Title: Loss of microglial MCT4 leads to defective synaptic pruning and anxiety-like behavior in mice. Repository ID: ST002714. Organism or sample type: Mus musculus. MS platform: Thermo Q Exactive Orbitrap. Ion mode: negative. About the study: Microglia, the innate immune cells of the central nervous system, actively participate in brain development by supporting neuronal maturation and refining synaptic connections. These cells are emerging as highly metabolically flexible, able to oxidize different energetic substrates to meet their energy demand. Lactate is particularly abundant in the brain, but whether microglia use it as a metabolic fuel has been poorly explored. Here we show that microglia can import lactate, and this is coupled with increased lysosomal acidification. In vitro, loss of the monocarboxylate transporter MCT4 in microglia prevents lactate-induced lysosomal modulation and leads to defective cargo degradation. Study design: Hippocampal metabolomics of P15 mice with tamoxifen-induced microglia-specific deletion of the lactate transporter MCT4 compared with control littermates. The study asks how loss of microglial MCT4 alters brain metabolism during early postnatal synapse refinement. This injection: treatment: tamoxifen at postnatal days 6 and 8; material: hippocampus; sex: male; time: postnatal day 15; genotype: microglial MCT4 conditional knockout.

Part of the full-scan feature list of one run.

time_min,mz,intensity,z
3.72,461.349,2.9e4,-
3.72,253.217,2.6e4,-
3.72,641.569,2.6e4,-
3.72,112.998,2.6e4,-
3.72,237.098,1.7e4,-
3.72,279.233,1.5e4,-
3.72,403.288,1.4e4,-
3.72,297.243,1.3e4,-
3.72,152.001,1.2e4,-
3.72,451.324,1.1e4,-
3.72,180.006,1.0e4,-
3.72,361.278,9.6e3,-
3.73,467.286,1.0e5,1
3.73,143.070,9.1e4,-
3.73,173.044,7.8e4,-
3.73,449.294,2.9e4,1
3.73,407.265,2.4e4,-
3.73,107.922,2.4e4,-
3.73,742.539,2.4e4,-
3.73,838.534,2.3e4,1
3.73,241.217,2.1e4,-
3.73,269.248,2.1e4,-
3.73,794.575,2.1e4,1
3.73,169.086,2.0e4,-
3.73,222.120,1.8e4,-
3.73,387.293,1.6e4,-
3.73,227.041,1.6e4,-
3.73,371.137,1.5e4,-
3.73,779.571,1.5e4,-
3.73,653.458,1.3e4,1
3.73,233.103,1.0e4,-
3.73,373.186,9.7e3,-
3.73,716.523,9.1e3,-
3.73,313.114,8.9e3,-
3.73,122.974,7.8e3,-
3.73,87.007,9.1e4,-
3.73,245.103,8.4e4,-
3.73,201.076,7.8e4,-
3.73,97.064,4.7e4,-
3.73,750.543,4.0e4,1
3.73,187.060,3.8e4,-
3.73,772.529,3.4e4,1
3.73,114.018,2.8e4,-
3.73,99.044,2.7e4,-
3.73,289.129,2.5e4,-
3.73,111.007,2.5e4,-
3.73,125.059,2.0e4,-
3.73,139.937,1.9e4,-
3.73,102.018,1.9e4,-
3.73,154.050,1.9e4,-
3.73,199.060,1.7e4,-
3.73,453.270,1.5e4,-
3.73,113.059,1.4e4,-
3.73,155.978,1.2e4,-
3.73,79.956,1.1e4,-
3.73,111.044,1.1e4,-
3.73,139.039,9.7e3,-
3.73,443.194,9.6e3,-
3.74,816.531,1.0e5,1
3.74,748.528,9.8e4,1
3.74,818.591,8.1e4,1
3.74,764.523,7.9e4,1
3.74,852.575,7.9e4,1
3.74,746.513,7.6e4,1
3.74,722.513,7.5e4,1
3.74,774.544,7.0e4,1
3.74,850.560,7.0e4,1
3.74,207.105,6.8e4,-
3.74,762.506,6.6e4,1
3.74,844.607,6.0e4,1
3.74,890.591,5.1e4,1
3.74,788.520,5.0e4,1
3.74,200.985,4.2e4,-
3.74,257.103,4.1e4,-
3.74,273.134,4.1e4,-
3.74,229.108,4.0e4,-
3.74,842.544,3.8e4,1
3.74,273.098,3.8e4,-
3.74,834.532,3.7e4,1
3.74,241.011,3.4e4,-
3.74,173.056,3.4e4,-
3.74,213.076,3.3e4,-
3.74,403.324,3.3e4,1
3.74,231.123,3.1e4,-
3.74,227.092,3.0e4,-
3.74,217.071,2.9e4,-
3.74,243.087,2.9e4,-
3.74,241.108,2.9e4,-
3.74,804.575,2.8e4,-
3.74,760.490,2.8e4,-
3.74,185.081,2.7e4,-
3.74,112.014,2.7e4,-
3.74,315.145,2.7e4,-
3.74,217.107,2.5e4,-
3.74,287.113,2.5e4,-
3.74,229.071,2.4e4,-
3.74,189.076,2.3e4,-
3.74,738.508,2.3e4,1
3.74,239.092,2.1e4,-
3.74,185.045,2.1e4,-
3.74,301.129,2.1e4,-
3.74,547.421,2.1e4,1
3.74,359.171,2.0e4,-
3.74,275.114,2.0e4,-
3.74,285.098,2.0e4,-
3.74,786.505,1.9e4,-
3.74,419.151,1.9e4,-
3.74,814.537,1.9e4,-
3.74,882.529,1.9e4,1
3.74,197.081,1.9e4,-
3.74,331.139,1.9e4,-
3.74,317.124,1.8e4,-
3.74,132.029,1.7e4,-
3.74,301.094,1.7e4,-
3.74,343.139,1.6e4,-
3.74,269.103,1.6e4,-
3.74,139.075,1.6e4,-
3.74,155.070,1.6e4,-
3.74,261.098,1.6e4,-
3.74,830.591,1.6e4,-
3.74,259.082,1.5e4,-
3.74,247.118,1.5e4,-
3.74,299.113,1.5e4,-
3.74,303.108,1.4e4,-
3.74,700.528,1.3e4,-
3.74,327.145,1.2e4,-
3.74,87.018,1.2e4,-
3.74,329.124,1.2e4,-
3.74,313.129,1.1e4,-
3.74,151.039,1.1e4,-
3.74,123.044,1.1e4,-
3.74,303.145,1.0e4,-
3.74,401.181,9.6e3,-
3.74,97.028,8.5e3,-
3.74,152.034,8.0e3,-
3.75,159.938,9.5e4,-
3.75,687.578,7.5e4,1
3.75,242.985,5.1e4,-
3.75,580.361,3.1e4,-
3.75,271.119,2.8e4,-
3.75,137.034,2.7e4,-
3.75,93.399,2.1e4,-
3.75,838.560,2.1e4,-
3.75,219.175,1.9e4,-
3.75,329.160,1.8e4,-
3.75,411.169,1.8e4,-
3.75,776.583,1.7e4,-
3.75,345.155,1.6e4,-
3.75,244.982,1.5e4,-
3.75,285.134,1.5e4,-
3.75,317.160,1.4e4,-
3.75,219.087,1.2e4,-
3.75,804.612,1.2e4,-
3.75,287.150,1.2e4,-
3.75,876.574,1.1e4,-
3.75,403.197,1.1e4,-
3.75,164.838,7.1e4,-
3.75,277.051,5.0e4,-
3.75,130.956,4.6e4,-
3.75,582.377,3.9e4,-
3.75,130.050,1.7e4,-
3.76,112.984,9.9e4,-
3.76,144.922,7.8e4,-
3.76,130.943,6.6e4,-
3.76,285.083,5.7e4,-
3.76,196.024,4.1e4,-
3.76,92.926,3.3e4,-
3.76,94.924,2.5e4,-
3.77,271.940,9.3e4,-
3.77,99.924,8.9e4,-
3.77,168.988,8.7e4,-
3.77,215.128,8.6e4,-
3.77,229.144,8.0e4,-
3.77,259.118,7.1e4,-
3.77,174.991,7.1e4,-
3.77,211.928,5.7e4,-
3.77,103.039,5.7e4,-
3.77,105.959,5.0e4,-
3.77,157.086,4.5e4,-
3.77,241.144,4.4e4,-
3.77,161.912,4.4e4,-
3.77,153.867,4.1e4,-
3.77,212.978,4.1e4,-
3.77,199.097,4.0e4,-
3.77,185.117,4.0e4,-
3.77,112.987,3.6e4,-
3.77,315.181,3.6e4,-
3.77,173.117,3.3e4,-
3.77,100.002,2.7e4,-
3.77,88.039,2.1e4,-
3.77,122.071,2.1e4,-
3.77,83.049,2.1e4,-
3.77,137.023,1.7e4,-
3.77,75.007,1.0e5,-
3.77,420.806,8.6e4,-
3.77,442.808,8.5e4,-
3.77,214.921,7.4e4,-
3.77,213.149,7.0e4,-
3.77,452.278,6.8e4,1
3.77,265.148,6.7e4,-
